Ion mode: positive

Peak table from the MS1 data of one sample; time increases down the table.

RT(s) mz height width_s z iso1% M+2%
981 170.987 1.1e1 3 - - -
981 512.521 2.8e1 5 - - -
981 556.568 1.9e1 4 - - -
981 686.664 1.9e1 6 - - -
981 651.667 1.6e1 4 - - -
981 217.108 1.4e1 4 - - -
981 691.700 1.2e1 5 - - -
982 273.172 3.5e1 13 - - -
982 453.786 2.9e1 10 - - -
982 672.640 2.8e1 11 - - -
982 591.575 2.2e1 5 - - -
982 583.605 1.9e1 7 - - -
982 525.509 1.9e1 3 - - -
982 518.466 1.5e1 4 - - -
982 575.540 1.4e1 4 - - -
982 526.531 3.3e1 5 - - -
982 622.625 3.3e1 3 - - -
982 142.961 2.1e1 7 - - -
982 113.014 1.7e1 9 - - -
982 487.372 1.7e1 3 - - -
982 549.511 1.7e1 5 - - -
982 603.397 1.4e1 3 - - -
982 511.512 9.1e0 4 - - -
983 618.591 4.3e1 5 - - -
983 581.591 2.7e1 4 - - -
983 496.480 2.4e1 7 1 33 -
983 537.522 1.6e1 6 - - -
983 612.646 1.4e1 5 - - -
983 343.913 1.2e1 6 - - -
983 430.906 1.1e1 4 - - -
983 146.981 4.2e1 6 - - -
983 644.613 3.2e1 11 - - -
983 548.518 3.0e1 9 - - -
983 215.124 2.5e1 4 - - -
983 628.581 2.3e1 9 - - -
983 600.554 2.2e1 9 - - -
983 397.295 1.9e1 7 - - -
983 136.023 1.6e1 18 - - -
983 645.631 1.4e1 3 - - -
983 246.865 1.2e1 4 - - -
984 139.988 4.3e1 11 - - -
984 441.305 4.3e1 22 - - -
984 609.622 2.7e1 10 - - -
984 508.486 2.5e1 8 - - -
984 163.992 2.0e1 2 - - -
984 633.617 1.9e1 6 - - -
984 552.554 4.3e1 7 - - -
984 568.572 4.1e1 8 - - -
984 102.126 2.2e1 6 - - -
984 674.665 2.1e1 9 - - -
984 539.529 2.0e1 3 - - -
984 482.469 1.5e1 5 - - -
984 821.525 1.4e1 5 - - -
984 716.680 1.3e1 3 - - -
985 553.556 2.5e1 12 - - -
985 633.636 2.1e1 5 - - -
985 563.540 1.7e1 10 - - -
985 129.987 1.6e1 6 - - -
985 142.992 1.1e1 7 - - -
985 464.408 9.1e0 5 - - -
985 565.546 3.1e1 4 - - -
985 229.142 2.9e1 3 - - -
985 485.348 2.2e1 12 - - -
985 186.148 2.2e1 5 - - -
985 635.624 1.8e1 4 - - -
985 514.529 1.3e1 3 - - -
985 304.305 1.0e1 4 - - -
986 632.613 4.4e1 7 - - -
986 184.988 3.6e1 14 - - -
986 215.128 2.9e1 6 - - -
986 577.560 2.4e1 5 - - -
986 675.659 1.3e1 10 - - -
986 704.688 9.1e0 6 - - -
986 582.591 4.8e1 13 - - -
986 552.554 4.3e1 7 - - -
986 646.627 3.1e1 12 - - -
986 540.546 3.1e1 6 - - -
986 588.558 2.6e1 5 - - -
986 145.956 2.0e1 3 - - -
986 470.467 1.0e1 4 - - -
987 413.271 3.4e1 7 - - -
987 621.622 2.3e1 11 - - -
987 558.494 1.5e1 3 - - -
987 171.149 1.4e1 10 - - -
987 257.135 1.2e1 6 - - -
987 540.438 1.0e1 3 - - -
987 103.956 2.4e1 13 - - -
987 163.994 2.2e1 8 - - -
987 112.089 1.7e1 5 - - -
987 666.677 1.6e1 3 - - -
987 500.509 1.5e1 6 - - -
987 661.651 1.3e1 8 - - -
987 282.913 1.2e1 4 - - -
987 706.721 1.0e1 4 - - -
988 650.664 2.8e1 10 - - -
988 526.537 2.4e1 5 - - -
988 595.610 2.2e1 5 - - -
988 637.646 1.8e1 3 - - -
988 338.344 1.7e1 8 - - -
988 629.587 1.7e1 3 - - -
988 217.106 1.5e1 6 - - -
988 680.736 1.2e1 5 - - -
988 535.498 1.1e1 5 - - -
988 550.536 4.6e1 12 - - -
988 576.551 4.2e1 5 - - -
988 567.560 2.3e1 6 - - -
988 593.572 2.3e1 5 - - -
988 186.979 1.8e1 3 - - -
988 569.589 1.8e1 2 - - -
988 223.989 1.8e1 6 - - -
988 304.896 1.7e1 9 - - -
988 721.717 9.4e0 4 - - -
988 478.430 9.1e0 6 - - -
989 510.507 3.5e1 5 - - -
989 610.627 3.0e1 18 - - -
989 588.544 2.8e1 18 - - -
989 215.125 2.6e1 6 - - -
989 143.964 2.6e1 8 - - -
989 528.555 1.6e1 5 - - -
989 715.205 1.2e1 3 - - -
989 147.935 1.2e1 7 - - -
989 658.633 2.9e1 4 - - -
989 690.698 2.1e1 11 - - -
989 678.706 1.9e1 4 - - -
989 652.671 1.8e1 5 - - -
989 559.386 1.7e1 6 - - -
989 715.693 1.0e1 5 - - -
990 596.613 3.8e1 9 1 42 -
990 548.519 2.6e1 5 - - -
990 647.639 2.3e1 6 - - -
990 471.321 2.3e1 5 - - -
990 653.665 1.1e1 4 - - -
990 620.619 3.9e1 6 - - -
990 554.566 3.8e1 9 - - -
990 273.165 3.6e1 10 - - -
990 602.565 3.2e1 24 1 41 -
990 648.642 2.6e1 3 - - -
990 383.276 2.0e1 4 - - -
990 575.400 1.5e1 4 - - -
991 608.613 4.3e1 19 - - -
991 604.581 3.7e1 4 1 59 -
991 593.595 2.4e1 5 - - -
991 565.554 2.2e1 5 - - -
991 546.494 1.6e1 5 - - -
991 170.096 1.4e1 10 - - -
991 146.983 3.7e1 27 - - -
991 399.309 2.6e1 7 - - -
991 591.571 1.8e1 4 - - -
991 561.526 1.5e1 9 - - -
992 574.539 2.2e1 6 - - -
992 301.139 1.4e1 6 - - -
992 927.240 1.1e1 6 - - -
992 536.518 3.1e1 4 - - -
992 634.620 3.1e1 7 1 52 -
992 670.628 1.9e1 3 - - -
992 515.354 1.7e1 5 - - -
992 527.532 1.5e1 7 - - -
993 636.638 2.9e1 17 - - -
993 619.605 2.1e1 9 - - -
993 581.588 2.0e1 9 - - -
993 628.579 2.0e1 12 - - -
993 471.336 1.9e1 7 - - -
993 686.648 1.8e1 3 - - -
993 482.470 1.1e1 2 - - -
993 468.457 9.1e0 3 - - -
993 102.129 2.3e1 12 - - -
993 182.193 2.1e1 10 - - -
993 586.534 1.6e1 11 - - -
993 692.704 1.4e1 6 - - -
993 110.522 9.5e0 4 - - -
994 644.612 2.2e1 4 - - -
994 430.915 2.1e1 7 - - -
994 343.906 1.5e1 6 - - -
994 632.612 3.3e1 5 - - -
994 593.586 2.2e1 6 - - -
994 512.511 2.1e1 7 - - -
994 583.606 1.7e1 5 - - -
994 556.576 1.5e1 6 - - -
994 142.963 1.5e1 4 - - -
994 528.549 1.2e1 4 - - -
994 518.477 1.2e1 5 - - -
994 466.425 1.2e1 5 - - -
995 618.598 4.2e1 11 - - -
995 562.535 3.5e1 6 - - -
995 650.654 2.6e1 5 - - -
995 603.428 1.4e1 3 - - -
995 533.471 1.3e1 5 - - -
995 273.167 4.7e1 6 - - -
995 564.553 4.3e1 5 - - -
995 577.556 1.7e1 5 - - -
995 600.562 1.6e1 5 - - -
995 401.936 1.4e1 6 - - -
995 241.886 1.3e1 5 - - -
995 105.957 1.0e1 2 - - -
995 406.339 9.1e0 7 - - -
996 582.590 4.0e1 5 - - -
996 658.629 2.3e1 10 - - -
996 539.547 1.6e1 2 - - -
996 494.801 1.5e1 5 - - -
996 678.689 1.4e1 3 - - -
